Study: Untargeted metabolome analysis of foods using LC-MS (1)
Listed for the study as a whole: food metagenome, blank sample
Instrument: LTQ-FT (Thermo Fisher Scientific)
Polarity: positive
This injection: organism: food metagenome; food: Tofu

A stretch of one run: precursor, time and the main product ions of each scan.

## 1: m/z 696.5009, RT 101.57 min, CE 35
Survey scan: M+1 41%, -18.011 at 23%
++++ (> 50 %): 441.2911 561.4413 629.6026 630.7679. +++ (20–50 %): 385.3956 403.3777 562.4897 611.5369 612.5682 643.7666 644.5301 662.4081 665.4429 678.9146 680.0266. ++ (5–20 %): 334.2918 346.6744 371.0939 419.1130 507.3892 509.2282 525.2463 529.5843 530.4576 532.4683 544.5167 548.5478 566.6638 609.4590 647.4448 648.2645 651.6967 652.6537 660.6392 666.4255 669.8715.

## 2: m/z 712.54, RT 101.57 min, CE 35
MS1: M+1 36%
++++ (> 50 %): 627.3708 645.4108 663.5500. +++ (20–50 %): 351.2941 491.4413 545.4751 562.1413 563.2792 644.4734 659.3920 662.5609 677.5247 681.2028 695.0220. ++ (5–20 %): 257.3092 269.1424 365.2662 463.4775 467.3233 505.3939 517.5039 522.3611 523.3969 531.4008 533.4372 546.4548 553.5121 573.4658 587.6960 609.6341 610.8185 626.5789 630.5871 649.3118 661.9382 679.9451.

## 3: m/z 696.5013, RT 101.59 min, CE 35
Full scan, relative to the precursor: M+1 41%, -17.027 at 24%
++++ (> 50 %): 561.4904 611.5429 629.4401 643.4677. +++ (20–50 %): 385.3696 530.5279 543.3913 610.5148 628.4731 661.3349 664.3474 665.5137. ++ (5–20 %): 349.3812 367.1713 368.2847 389.4630 441.4491 513.1485 515.8054 521.5277 528.3802 529.4952 531.5267 533.3997 545.2830 548.4387 587.6250 621.4201 625.3788 646.4441 647.4128 660.4532 677.3914 678.4210. + (≤ 5 %): 335.1041 609.3090.

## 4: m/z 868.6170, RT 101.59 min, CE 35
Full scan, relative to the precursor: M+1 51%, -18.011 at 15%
++++ (> 50 %): 496.0561 543.3071 585.6226 601.4772 681.8469 683.4749 701.0839 809.4681 850.7333. +++ (20–50 %): 317.1627 363.4332 503.5248 507.3778 521.2013 531.8950 537.3793 541.8419 603.4468 679.5918 685.6557 687.7549 697.5751 701.7998 711.6238 715.6912 716.6369 719.3466 783.5827 784.2817 801.4534 815.2690 815.9312 818.7004 819.6382 833.7532 849.7297.

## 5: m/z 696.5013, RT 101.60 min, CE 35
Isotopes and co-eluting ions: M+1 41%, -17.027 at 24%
++++ (> 50 %): 385.3749 441.3959 561.4136 629.5021 630.4478. +++ (20–50 %): 255.0809 543.3954 555.7868 562.5695 612.4913 643.5439 644.7214 647.2866 661.4970 662.5478 665.2087 666.1832 678.4578 679.6210. ++ (5–20 %): 342.3294 386.3994 475.5811 487.9412 490.9784 506.8287 507.5145 531.5944 547.6723 552.7220 556.4385 575.3395 599.4936 611.4614 625.6075 669.4739 680.4706.

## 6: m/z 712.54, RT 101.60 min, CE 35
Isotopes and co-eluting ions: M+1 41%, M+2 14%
++++ (> 50 %): 545.5016 562.5845 645.5134 680.9618. +++ (20–50 %): 521.3519 563.6118 627.5090 644.3798 659.4680 663.2375 676.6378 677.7320 694.2334. ++ (5–20 %): 229.0403 269.2090 277.0277 294.2080 331.3683 337.2793 351.0278 383.4236 385.4137 403.4179 458.1122 491.2624 522.6247 523.5165 531.3743 544.4960 547.0173 557.5197 569.5706 615.7756 635.8277 661.3168 662.2463.

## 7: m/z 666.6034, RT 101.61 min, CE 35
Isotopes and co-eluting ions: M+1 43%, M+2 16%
++++ (> 50 %): 617.5700 630.2630 648.4232. +++ (20–50 %): 353.4243 577.8500 599.3310 610.6597 613.6213 635.2557 649.3046. ++ (5–20 %): 195.2231 241.1164 272.0714 363.1877 369.0991 377.0855 380.7026 417.1544 418.2688 445.4834 451.0950 456.9826 487.1992 523.3813 536.2309 545.4005 548.1372 555.8384 579.5679 585.4865 594.8089 604.6042 609.4202 620.7326 621.8759 639.5793.

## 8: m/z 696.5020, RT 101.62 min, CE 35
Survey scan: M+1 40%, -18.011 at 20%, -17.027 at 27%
++++ (> 50 %): 561.4268 629.4738. +++ (20–50 %): 530.5987 543.5151 611.5805 628.6226 643.6208 660.4931 661.5528 664.5118. ++ (5–20 %): 351.3879 367.2887 385.3044 441.3690 445.3632 449.4156 479.4772 515.4787 516.5880 521.3226 525.5178 529.4503 531.4828 610.5745 625.5678 646.6124 647.5103 665.4464 678.1024 678.7263. + (≤ 5 %): 410.7635 503.7867 528.4901 559.2458 564.8997 627.4738.

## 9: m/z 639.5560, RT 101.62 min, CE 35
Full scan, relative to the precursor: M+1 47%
++++ (> 50 %): 621.4712. +++ (20–50 %): 371.3461 389.2725 611.5765. ++ (5–20 %): 341.2770 369.3723 430.1014 533.0901 572.5461 590.4202 608.0264. + (≤ 5 %): 187.0146 319.1032 345.3463 359.1553 373.3123 377.2441 385.9297 401.8140 407.2118 408.1579 411.4848 453.3680 469.6773 476.2510 477.4354 525.3647 529.5771 537.2576 564.9062 567.5767 575.9084 583.5738 589.7852 608.6847 622.3279.

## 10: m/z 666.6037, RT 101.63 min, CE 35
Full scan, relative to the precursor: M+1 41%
++++ (> 50 %): 631.4367 648.3552. +++ (20–50 %): 239.0742 365.4078 517.5568 599.6286 610.4359 617.4551 630.4028 635.4869. ++ (5–20 %): 225.2105 314.1558 337.1318 354.3300 385.7998 401.1111 405.3387 444.3192 495.8039 503.5503 525.6160 535.0933 537.7172 575.3184 579.2054 589.4935 590.2336 595.4590 603.3604 606.6659 609.2554 620.3652 621.1565 623.3812 634.8710 649.5405.

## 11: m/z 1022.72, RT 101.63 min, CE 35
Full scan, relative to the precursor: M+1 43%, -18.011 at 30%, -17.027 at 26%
++++ (> 50 %): 695.6609 699.7400 707.4218 892.3628 922.3820 923.9076 936.0845 950.2754 960.9567 962.3752 979.2683 986.9784 987.5786. +++ (20–50 %): 519.2035 669.5555 696.5919 712.7350 734.5085 739.7030 890.0557 891.2997 893.2917 894.7175 924.8363 936.8883 963.0139 969.4998 978.4355 1002.2100. ++ (5–20 %): 792.5120 854.6787.

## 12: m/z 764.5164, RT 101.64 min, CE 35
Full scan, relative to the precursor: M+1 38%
++++ (> 50 %): 661.3787 715.4901 746.3542 747.2217. +++ (20–50 %): 287.0948 290.1901 445.2665 477.4673 495.0677 618.4934 647.7690 679.3185 690.0901 696.9030 704.5093 717.6953 728.2956 732.5486. ++ (5–20 %): 377.2834 405.4619 419.0977 433.5020 463.9964 542.2963 587.2508 588.0396 615.3911 627.6514 684.7175 690.8673 700.5474 701.4682 706.6174 710.4067 720.0756 736.2010.
